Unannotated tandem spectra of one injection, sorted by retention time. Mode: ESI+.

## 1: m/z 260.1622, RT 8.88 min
111.052	1
124.103	1
136.089	1
136.112	1
146.066	1
147.065	2
175.061	17
176.072	3
178.081	1
188.071	6
188.100	1
189.078	3
203.117	1
260.164	100

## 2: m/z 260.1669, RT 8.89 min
85.102	1
130.065	1
147.065	3
170.058	2
173.224	1
175.065	17
176.065	2
177.114	1
180.101	1
188.074	4
191.949	1
230.149	2
241.866	1
260.165	100

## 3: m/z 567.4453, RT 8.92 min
99.080	42
117.095	50
133.084	24
134.074	29
143.976	37
175.138	34
185.194	42
186.123	28
204.152	23
228.174	25
229.789	24
231.060	67
234.176	22
267.834	44
272.287	29
282.282	100
299.294	50
300.322	22
327.339	32
399.261	37
564.388	30
565.564	59

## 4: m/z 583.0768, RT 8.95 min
81.034	70
117.090	100
124.083	52
151.122	30
175.134	31
186.122	51
197.226	34
233.173	44
267.167	41
273.186	30
280.266	52
282.275	35
297.290	39
299.306	37
458.788	33
478.317	33
535.513	33
558.022	48
561.369	37
581.249	34
581.443	39
581.532	32

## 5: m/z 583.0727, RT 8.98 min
81.032	71
97.065	35
98.985	75
117.088	50
118.095	29
175.135	43
186.124	69
196.107	29
215.144	36
243.887	23
244.168	100
273.186	42
273.696	22
286.858	24
313.205	28
395.283	24
435.362	35
436.356	23
467.300	24
558.027	41
580.428	33
580.457	23

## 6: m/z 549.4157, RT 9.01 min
98.985	36
99.106	11
111.064	9
115.073	7
116.105	16
146.117	10
165.084	13
189.129	10
212.913	8
226.913	8
255.111	9
261.157	10
271.207	21
347.260	10
367.360	17
387.786	11
479.320	14
489.356	11
489.383	15
493.999	10
547.295	10
549.411	100

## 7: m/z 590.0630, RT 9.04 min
81.033	7
89.056	5
117.090	7
121.101	5
137.096	6
151.098	5
153.122	7
158.144	5
165.098	7
175.129	8
186.126	6
233.177	8
251.054	8
272.185	7
310.310	6
311.316	7
325.738	5
475.304	6
542.423	6
587.545	7
588.544	7
590.065	100

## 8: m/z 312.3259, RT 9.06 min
123.112	3
144.979	3
166.097	2
243.121	2
270.277	4
277.149	3
287.888	2
302.794	2
310.316	3
312.329	100

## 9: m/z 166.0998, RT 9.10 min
84.043	7
124.087	96
125.072	8
125.090	13
166.099	100

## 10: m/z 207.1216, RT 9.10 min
83.061	8
85.066	10
148.083	5
149.072	8
165.113	82
166.099	26
189.078	7
190.094	8
207.125	100

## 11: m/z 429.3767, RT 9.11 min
89.064	13
97.101	9
149.095	12
163.109	27
165.092	67
167.070	24
175.115	11
176.084	13
177.091	12
178.125	9
203.149	9
205.121	15
235.137	9
247.181	8
267.197	8
303.233	10
315.228	8
343.244	9
415.253	7
427.305	25
427.361	25
429.374	100

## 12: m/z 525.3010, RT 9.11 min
79.055	27
83.082	47
88.065	22
98.985	100
113.126	29
169.193	26
226.032	21
254.044	18
258.160	21
263.266	21
317.152	22
347.349	20
363.371	20
365.068	39
416.671	33
435.346	21
447.288	19
499.132	19
507.451	27
522.595	36
523.344	24
523.602	44

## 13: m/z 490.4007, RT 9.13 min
98.984	18
109.104	5
150.068	25
151.077	44
152.079	7
164.089	5
177.091	4
223.101	11
224.105	10
225.111	24
226.110	4
267.168	7
303.837	4
416.372	12
435.363	7
469.369	5
471.364	5
475.443	5
487.357	16
488.359	7
488.398	6
490.399	100

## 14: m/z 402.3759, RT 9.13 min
85.104	4
115.117	4
119.087	8
132.082	13
149.092	3
150.092	19
151.064	4
184.207	3
226.009	5
270.044	4
321.253	3
343.296	4
400.248	4
400.312	11
400.369	5
402.374	100

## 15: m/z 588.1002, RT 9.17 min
99.082	22
108.087	11
115.067	18
117.093	100
137.109	24
152.086	14
153.082	22
153.112	14
155.093	14
159.142	12
165.973	11
175.133	64
204.152	12
233.175	39
291.215	41
309.227	13
367.278	12
558.015	13
585.286	12
585.397	13
586.060	25
586.371	15

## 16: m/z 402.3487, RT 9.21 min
107.048	3
112.078	3
121.066	3
136.052	18
137.059	41
138.064	24
139.074	6
150.048	2
150.101	2
159.078	4
163.074	8
175.169	4
176.835	3
177.091	42
178.094	9
191.107	6
247.088	3
254.148	3
276.212	3
399.374	5
400.358	6
402.348	100

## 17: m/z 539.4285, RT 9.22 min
83.084	2
109.004	2
111.094	3
121.104	3
199.906	2
223.064	3
256.262	2
281.296	2
282.283	12
283.283	2
284.305	2
299.312	2
300.309	2
309.096	2
318.781	2
373.006	2
435.359	4
519.531	2
537.250	2
537.411	2
537.536	9
539.430	100

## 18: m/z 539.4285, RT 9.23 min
98.985	2
102.075	3
109.073	1
111.090	2
111.112	1
115.077	1
123.090	2
152.846	1
225.034	3
237.129	2
282.280	13
284.294	2
300.313	1
310.669	1
376.126	2
419.393	2
463.468	2
481.255	2
519.450	1
537.446	2
537.535	8
539.426	100

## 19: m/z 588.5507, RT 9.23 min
89.065	6
108.082	7
115.080	12
117.090	28
138.067	4
146.108	12
153.084	5
166.129	10
172.109	6
175.135	33
176.138	9
177.116	5
233.174	16
291.218	6
527.558	5
558.006	5
568.510	7
585.418	6
585.476	10
586.037	5
586.463	10
588.549	100

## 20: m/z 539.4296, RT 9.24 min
98.986	4
101.071	5
101.100	2
102.068	2
110.075	1
111.091	2
199.097	2
199.908	2
257.189	1
260.166	1
281.298	4
282.278	12
283.283	3
284.282	1
299.307	2
299.337	2
433.376	2
435.231	2
478.370	2
537.341	2
537.525	6
539.429	100

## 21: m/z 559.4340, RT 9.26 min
98.980	6
123.092	10
124.061	5
124.088	100
125.076	17
125.088	17
126.066	32
333.098	4
421.368	4
435.352	5
556.527	5

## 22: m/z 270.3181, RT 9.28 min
124.087	42
172.079	50
213.119	42
224.195	40
226.110	65
229.128	71
230.140	100

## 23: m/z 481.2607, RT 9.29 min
85.099	3
98.984	23
124.934	2
157.032	3
169.194	2
186.227	3
198.182	2
237.133	2
267.155	2
281.293	2
287.220	3
310.223	2
311.135	5
420.217	2
421.345	2
435.354	5
436.362	4
465.348	3
465.385	4
479.246	2
479.323	45
481.262	100

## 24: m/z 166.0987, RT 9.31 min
83.068	3
84.047	7
124.088	55
125.087	4
148.091	4
166.098	100

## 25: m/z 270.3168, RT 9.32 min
85.103	22
98.982	6
111.079	9
230.137	7
231.122	7
270.319	100

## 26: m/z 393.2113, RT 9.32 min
85.102	4
86.103	4
171.117	6
195.101	4
195.123	5
254.044	4
275.127	4
331.320	4
332.973	3
337.184	4
345.355	4
367.087	4
375.310	4
377.293	4
382.133	7
391.225	3
391.317	5
393.210	100

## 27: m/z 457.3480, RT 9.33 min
121.014	2
138.009	2
139.041	2
174.075	3
187.037	11
188.042	2
217.098	2
233.026	2
285.197	2
289.153	4
291.159	2
293.092	2
317.125	1
400.183	2
414.069	2
441.315	2
454.303	3
454.340	1
454.401	1
455.336	6
455.397	2
457.343	100

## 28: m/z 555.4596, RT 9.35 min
95.085	7
97.100	7
98.986	5
111.121	6
118.088	6
123.093	5
124.088	100
125.074	6
183.116	7
193.193	5
209.234	8
262.251	7
270.261	7
282.285	5
306.207	7
319.148	7
371.108	5
433.208	5
545.508	9
552.363	6
553.832	8
555.462	22

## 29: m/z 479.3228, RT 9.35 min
98.984	100
267.172	10
268.174	7
311.140	5
435.356	15
479.325	36

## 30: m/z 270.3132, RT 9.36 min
145.075	71
145.101	60
155.986	80
158.153	74
229.168	69
230.148	100
231.142	66

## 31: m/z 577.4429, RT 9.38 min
81.032	9
98.986	12
112.130	11
116.997	7
125.131	7
134.926	9
140.942	7
145.090	9
165.094	19
166.098	12
213.172	8
215.115	7
282.283	10
320.123	9
458.348	7
501.476	8
518.424	8
557.218	9
574.454	7
575.363	18
575.409	51
577.446	100

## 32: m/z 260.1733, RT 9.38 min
149.127	6
162.054	5
162.100	9
172.072	6
175.064	100
176.069	28
177.080	5
188.074	22
189.071	8
202.084	7
205.123	10
214.131	8

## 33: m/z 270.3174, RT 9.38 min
83.082	5
92.049	5
148.086	5
214.138	4
230.141	16
270.318	100

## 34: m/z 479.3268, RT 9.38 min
98.984	100
116.995	10
124.937	6
267.177	12
435.363	13
436.364	5
479.325	34

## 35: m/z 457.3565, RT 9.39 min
135.116	24
159.115	28
187.038	55
188.039	20
219.145	24
275.147	27
279.132	36
288.950	21
289.126	25
289.153	86
328.219	24
347.294	27
437.021	21
453.336	21
455.191	26
455.249	20
455.344	100

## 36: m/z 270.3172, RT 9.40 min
85.105	5
200.107	4
203.102	4
230.137	13
245.120	5
255.142	5
270.318	100

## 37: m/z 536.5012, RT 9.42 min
101.071	100
124.088	6
155.178	6
177.161	5
184.931	7
198.910	21
236.233	11
264.268	55
265.268	12
282.281	38
285.225	5
305.013	5
351.098	5
367.106	5
372.125	5
408.781	5
479.330	9
481.260	5
518.499	15
519.504	8
533.332	6
534.547	6

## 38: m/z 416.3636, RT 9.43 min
86.106	5
125.130	6
135.081	16
149.093	5
150.071	11
151.040	4
151.077	86
152.079	19
163.112	4
164.087	4
176.086	4
177.094	12
191.106	11
205.129	5
219.068	6
305.224	4
345.274	6
392.896	5
397.341	6
414.305	9
414.386	7
416.365	100

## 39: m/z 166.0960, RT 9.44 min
84.042	4
124.087	80
125.087	6
148.087	4
166.098	100

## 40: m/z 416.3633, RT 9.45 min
119.079	3
122.073	6
150.067	8
151.075	57
152.078	6
177.097	3
178.091	4
187.111	5
191.107	19
205.123	9
206.120	4
331.276	2
413.788	2
414.272	3
414.298	3
416.367	100

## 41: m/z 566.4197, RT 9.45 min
81.935	5
89.061	6
98.986	4
108.936	4
132.101	4
165.092	100
166.096	12
281.294	10
282.279	26
283.281	10
299.303	6
309.333	9
310.309	44
311.309	12
327.341	10
429.368	6
438.357	5
439.348	8
547.357	7
563.373	8
564.388	5
564.447	7

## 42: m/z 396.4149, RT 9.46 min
83.086	33
134.095	37
173.175	30
186.185	23
200.206	44
229.062	30
230.149	27
276.192	44
377.290	25
394.209	100

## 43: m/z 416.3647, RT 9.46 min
85.102	3
99.114	4
119.084	3
123.079	5
150.067	12
151.075	80
152.081	14
163.079	4
165.093	4
177.090	13
178.095	3
191.107	14
205.118	12
219.140	4
414.392	4
416.364	100

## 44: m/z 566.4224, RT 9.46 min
165.092	100
166.096	10
282.277	27
310.309	23
327.337	7
429.376	7
430.383	6
438.349	17
564.365	7
564.398	4

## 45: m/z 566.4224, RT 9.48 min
165.091	100
166.094	16
281.295	10
282.278	26
309.327	6
310.308	17
429.377	15
438.355	7
564.354	9

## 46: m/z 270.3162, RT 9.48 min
85.101	7
98.984	4
148.086	5
151.998	5
165.170	5
172.073	3
174.078	5
184.075	4
187.105	5
189.103	7
200.106	6
215.063	4
217.092	3
230.137	9
241.139	5
270.315	100

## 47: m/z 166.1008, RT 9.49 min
83.062	4
121.048	2
124.087	55
125.072	4
125.088	5
148.085	4
166.098	100

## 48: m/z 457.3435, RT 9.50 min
101.067	2
133.101	3
185.147	2
187.037	5
188.040	5
189.038	2
219.137	2
289.150	4
290.154	2
440.102	2
454.339	3
454.385	2
455.212	1
455.345	2
455.387	2
457.340	100

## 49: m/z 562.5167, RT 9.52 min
86.098	9
124.088	22
125.083	31
126.067	57
132.104	13
150.104	8
165.095	13
175.099	8
252.257	9
264.269	100
265.269	10
281.299	9
282.281	28
283.279	20
299.296	8
310.310	49
515.334	9
544.510	62
545.507	10
559.377	40
559.514	19
560.388	22

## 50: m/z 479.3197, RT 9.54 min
98.985	78
116.994	5
124.938	7
267.173	11
311.137	10
435.356	10
453.665	4
476.302	4
479.325	100

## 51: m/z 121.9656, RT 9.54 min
121.103	43
121.968	98
122.047	36
122.076	100

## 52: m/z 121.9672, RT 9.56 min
82.063	100
83.059	93

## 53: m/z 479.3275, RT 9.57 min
80.974	3
98.984	63
124.939	6
267.175	9
435.356	7
477.387	4
479.323	100

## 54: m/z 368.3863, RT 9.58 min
153.127	6
165.090	12
183.174	8
200.207	8
257.228	6
298.003	7
323.152	8
335.233	8
349.320	14
366.256	7
368.387	100

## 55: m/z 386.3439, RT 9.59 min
133.093	7
136.040	3
150.068	4
172.042	5
174.092	3
216.966	5
270.842	7
283.179	4
303.311	4
318.170	5
341.151	4
341.191	9
369.282	5
371.233	5
371.324	5
384.283	11
386.341	100

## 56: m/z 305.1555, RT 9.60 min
91.054	12
155.093	5
168.027	11
227.128	7
305.157	100

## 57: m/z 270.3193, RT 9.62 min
85.064	5
85.102	9
86.111	7
123.080	4
136.009	4
148.086	4
155.186	9
183.089	4
226.141	6
230.142	12
231.127	4
267.209	4
270.316	100

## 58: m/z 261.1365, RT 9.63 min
135.088	25
138.137	31
144.884	29
147.065	29
148.083	17
158.055	22
164.105	20
175.065	100
176.068	63
188.080	58
189.077	16
190.137	21
191.085	22
203.111	29
217.044	22
227.853	34

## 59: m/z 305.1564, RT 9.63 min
91.058	6
212.243	7
260.204	6
261.133	4
300.778	5
303.139	4
305.156	100

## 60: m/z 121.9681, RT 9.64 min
121.966	100
122.096	87

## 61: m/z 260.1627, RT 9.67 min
87.977	1
90.977	2
135.080	1
144.062	1
146.062	3
147.068	1
161.131	2
162.063	2
162.089	2
170.060	2
175.064	20
176.070	4
188.071	5
202.086	1
230.128	2
236.846	2
243.095	2
260.165	100

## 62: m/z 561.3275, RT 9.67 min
81.069	10
98.984	24
124.087	100
125.065	10
125.081	17
126.064	30
138.106	8
157.126	13
227.238	9
282.277	13
299.305	10
308.297	8
409.396	8
435.357	9
516.332	12
519.251	8
558.291	10
559.117	7
559.384	76
559.514	17
559.562	26
561.325	68

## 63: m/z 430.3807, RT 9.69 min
85.103	8
98.985	12
99.935	6
134.108	6
149.094	11
163.112	12
164.082	6
165.091	100
166.095	17
167.072	7
175.108	10
177.090	14
178.094	10
187.153	11
191.103	9
200.150	8
205.121	6
219.139	14
247.167	10
275.205	6
303.231	12
428.313	14

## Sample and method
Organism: Homo sapiens
Instrument: maXis impact HD
Material: stool (fecal swab)
Method: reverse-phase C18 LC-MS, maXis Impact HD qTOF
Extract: 90% ethanol-water
Study: American Gut Phase 1 - Metabolomics
